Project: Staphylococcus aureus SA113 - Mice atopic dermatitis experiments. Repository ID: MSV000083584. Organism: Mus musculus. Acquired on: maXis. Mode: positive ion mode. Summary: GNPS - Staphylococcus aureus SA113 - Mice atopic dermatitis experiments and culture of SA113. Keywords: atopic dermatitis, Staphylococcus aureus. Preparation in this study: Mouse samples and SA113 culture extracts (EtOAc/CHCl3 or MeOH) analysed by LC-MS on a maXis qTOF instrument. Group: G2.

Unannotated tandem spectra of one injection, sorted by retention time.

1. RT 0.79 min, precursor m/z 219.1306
**DOMINANT, above 50% of base peak** 173.1367 / 119.0843 / 160.0702
**MAJOR, 20-50%** 137.0546 / 201.1468 / 172.0932 / 205.2012

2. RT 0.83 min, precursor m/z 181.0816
**DOMINANT, above 50% of base peak** 181.0841
**MINOR, 5-20%** 141.9556 / 95.0413 / 135.0600 / 163.1091 / 132.0823 / 159.9633 / 165.0529 / 136.9674

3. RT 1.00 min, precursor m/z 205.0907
**DOMINANT, above 50% of base peak** 188.0688
**MINOR, 5-20%** 189.0699 / 146.0577 / 159.0938
**TRACE, below 5%** 169.0865 / 132.0655 / 188.0248 / 163.0041 / 140.0436 / 187.1195

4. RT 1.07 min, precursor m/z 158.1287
**DOMINANT, above 50% of base peak** 112.0853 / 158.1279
**MINOR, 5-20%** 141.0895 / 113.0600 / 141.0523 / 130.0627 / 140.0890 / 101.0586 / 125.0019 / 122.0557 / 113.0873 / 139.0754 / 97.9778 / 106.9715

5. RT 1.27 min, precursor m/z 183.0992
**DOMINANT, above 50% of base peak** 183.0965
**MINOR, 5-20%** 159.9720 / 141.9574 / 125.0569
**TRACE, below 5%** 99.0414 / 137.0115 / 85.0626 / 161.1062 / 97.0619 / 165.0667 / 97.9688 / 96.9730 / 127.0755 / 106.9635

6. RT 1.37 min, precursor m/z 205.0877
**DOMINANT, above 50% of base peak** 188.0712
**MINOR, 5-20%** 146.0610 / 189.0736 / 188.0219 / 160.0938
**TRACE, below 5%** 159.0924 / 186.9590 / 144.0814 / 169.0918 / 159.0532 / 132.0757 / 152.0796 / 190.0782 / 171.0184

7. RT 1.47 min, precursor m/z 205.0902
**DOMINANT, above 50% of base peak** 188.0694
**MINOR, 5-20%** 146.0591 / 189.0774 / 144.0848
**TRACE, below 5%** 187.0992 / 188.0016 / 188.1265 / 180.9837 / 188.0297 / 189.0434 / 118.0685 / 145.0822 / 187.0683 / 159.0907

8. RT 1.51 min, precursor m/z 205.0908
**DOMINANT, above 50% of base peak** 188.0713
**MINOR, 5-20%** 189.0732 / 146.0580
**TRACE, below 5%** 159.0913 / 144.0801 / 170.0605 / 187.0897

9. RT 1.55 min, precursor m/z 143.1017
**DOMINANT, above 50% of base peak** 143.1052 / 125.0950
**MAJOR, 20-50%** 98.0666
**MINOR, 5-20%** 83.0839 / 84.9569 / 115.9608 / 107.0708 / 126.0955 / 80.0836
**TRACE, below 5%** 127.9043

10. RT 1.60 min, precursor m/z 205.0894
**DOMINANT, above 50% of base peak** 188.0704
**MINOR, 5-20%** 146.0593 / 189.0740
**TRACE, below 5%** 144.0844 / 159.0900

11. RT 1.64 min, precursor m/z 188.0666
**DOMINANT, above 50% of base peak** 188.0695
**MAJOR, 20-50%** 146.0616
**MINOR, 5-20%** 145.0874 / 125.0283 / 161.0819 / 153.0563 / 170.1290
**TRACE, below 5%** 117.0698 / 144.0765 / 171.0999 / 115.0556 / 171.0636 / 118.0706 / 169.0866

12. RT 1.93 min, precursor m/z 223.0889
**DOMINANT, above 50% of base peak** 223.0917
**MINOR, 5-20%** 165.1003 / 214.0592
**TRACE, below 5%** 130.0561 / 177.0745 / 131.0517 / 150.1327

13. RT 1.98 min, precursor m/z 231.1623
**DOMINANT, above 50% of base peak** 132.1022 / 86.0995 / 97.0632 / 125.1052 / 166.0802 / 171.0680 / 215.1280 / 136.0612 / 197.0954
**MAJOR, 20-50%** 171.0998 / 139.0764 / 190.9646

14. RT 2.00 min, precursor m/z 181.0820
**DOMINANT, above 50% of base peak** 181.0845
**MINOR, 5-20%** 165.0887 / 131.1028 / 164.0833 / 105.0221
**TRACE, below 5%** 142.9661 / 123.0779 / 137.0793 / 121.0723

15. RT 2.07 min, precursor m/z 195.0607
**DOMINANT, above 50% of base peak** 195.0604
**MINOR, 5-20%** 177.0757
**TRACE, below 5%** 125.0715

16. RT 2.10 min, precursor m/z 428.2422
**DOMINANT, above 50% of base peak** 244.1293
**MINOR, 5-20%** 245.1295 / 223.0930 / 227.1185 / 147.0660
**TRACE, below 5%** 130.0482 / 263.1854 / 264.0883 / 90.0548 / 245.0833 / 271.1272 / 243.0457 / 157.1268 / 239.0884

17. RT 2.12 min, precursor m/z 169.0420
**DOMINANT, above 50% of base peak** 111.0396 / 79.0557 / 110.9442 / 109.0613 / 109.0192 / 151.0767

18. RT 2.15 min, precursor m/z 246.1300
**DOMINANT, above 50% of base peak** 246.1339
**MAJOR, 20-50%** 132.0292
**MINOR, 5-20%** 200.1238 / 211.1262 / 183.1050 / 187.1278 / 133.0288 / 241.0632 / 116.9616 / 131.9827 / 228.1559 / 153.0969 / 230.0822 / 185.0774

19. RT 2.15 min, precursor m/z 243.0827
**DOMINANT, above 50% of base peak** 243.0866
**MAJOR, 20-50%** 155.0707 / 230.0051 / 194.1214 / 167.1079 / 161.0892 / 125.0595
**MINOR, 5-20%** 199.1832 / 163.1137 / 207.1411 / 181.0497 / 140.0451 / 227.1284 / 124.0478

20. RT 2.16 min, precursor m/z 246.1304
**DOMINANT, above 50% of base peak** 132.0287 / 246.1333
**MINOR, 5-20%** 200.1115 / 111.0694 / 229.1120 / 167.1015 / 217.1341 / 165.0937 / 156.0693 / 211.0982 / 187.1014 / 209.0822 / 201.1116 / 210.0542

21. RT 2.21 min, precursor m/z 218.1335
**DOMINANT, above 50% of base peak** 183.1012
**MAJOR, 20-50%** 201.1179 / 184.1070
**MINOR, 5-20%** 199.1380 / 100.0413 / 119.0718 / 185.1163 / 127.1105 / 97.1004 / 128.1069 / 200.9253
**TRACE, below 5%** 153.0891 / 201.0935 / 125.0992

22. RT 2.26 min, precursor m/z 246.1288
**DOMINANT, above 50% of base peak** 246.1294 / 132.0293
**MAJOR, 20-50%** 200.1294
**MINOR, 5-20%** 104.0356 / 135.0881 / 243.0585 / 130.0494 / 86.0203 / 219.1385 / 192.0958 / 200.1801 / 76.0408 / 153.0893 / 228.1242

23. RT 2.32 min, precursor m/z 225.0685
**DOMINANT, above 50% of base peak** 96.0510 / 196.1008 / 191.1523 / 139.1067 / 139.0735 / 91.0544 / 179.0344 / 181.0398 / 208.1027
**MAJOR, 20-50%** 223.0915
**MINOR, 5-20%** 181.0810

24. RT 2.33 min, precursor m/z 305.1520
**DOMINANT, above 50% of base peak** 305.1562
**MINOR, 5-20%** 137.0600
**TRACE, below 5%** 138.0684 / 288.1192 / 213.0908 / 88.0393 / 287.1189 / 181.1228 / 273.1248 / 191.0650 / 302.1518 / 251.0945 / 169.0156 / 144.1090

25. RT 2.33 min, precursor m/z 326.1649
**DOMINANT, above 50% of base peak** 280.1660
**MAJOR, 20-50%** 213.1590
**MINOR, 5-20%** 281.1505 / 110.0680 / 262.1557 / 99.0860 / 209.0750 / 177.1145 / 181.0467 / 116.0485 / 235.1413 / 183.1532 / 116.0676 / 185.1641

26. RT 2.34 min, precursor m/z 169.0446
**DOMINANT, above 50% of base peak** 93.0327 / 98.9890 / 109.0616 / 109.0446 / 151.0378 / 91.0543 / 123.0402 / 141.0592
**MAJOR, 20-50%** 167.0735

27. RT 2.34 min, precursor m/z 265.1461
**DOMINANT, above 50% of base peak** 265.1456
**MAJOR, 20-50%** 166.0910
**MINOR, 5-20%** 173.0986 / 116.0697 / 164.0783 / 201.1273 / 141.0908 / 106.0664 / 183.1079 / 171.0910 / 171.1159 / 168.0749 / 247.0927 / 181.0066

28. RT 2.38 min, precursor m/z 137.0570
**DOMINANT, above 50% of base peak** 137.0601
**MINOR, 5-20%** 122.0352 / 78.0618

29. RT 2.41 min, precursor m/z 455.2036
**DOMINANT, above 50% of base peak** 215.1378
**MAJOR, 20-50%** 216.1406
**MINOR, 5-20%** 251.1183 / 241.1292 / 409.2026 / 257.0963 / 195.0759 / 195.0970 / 155.0796 / 167.0760
**TRACE, below 5%** 170.1426 / 414.0411 / 84.0372 / 338.1445

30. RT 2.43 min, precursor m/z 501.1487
**DOMINANT, above 50% of base peak** 283.1469
**MAJOR, 20-50%** 267.1172 / 219.0110 / 230.1110 / 259.0570 / 120.0809 / 268.1305 / 499.2839 / 325.2307 / 257.0983 / 258.1359 / 350.1165 / 211.0941 / 227.0644
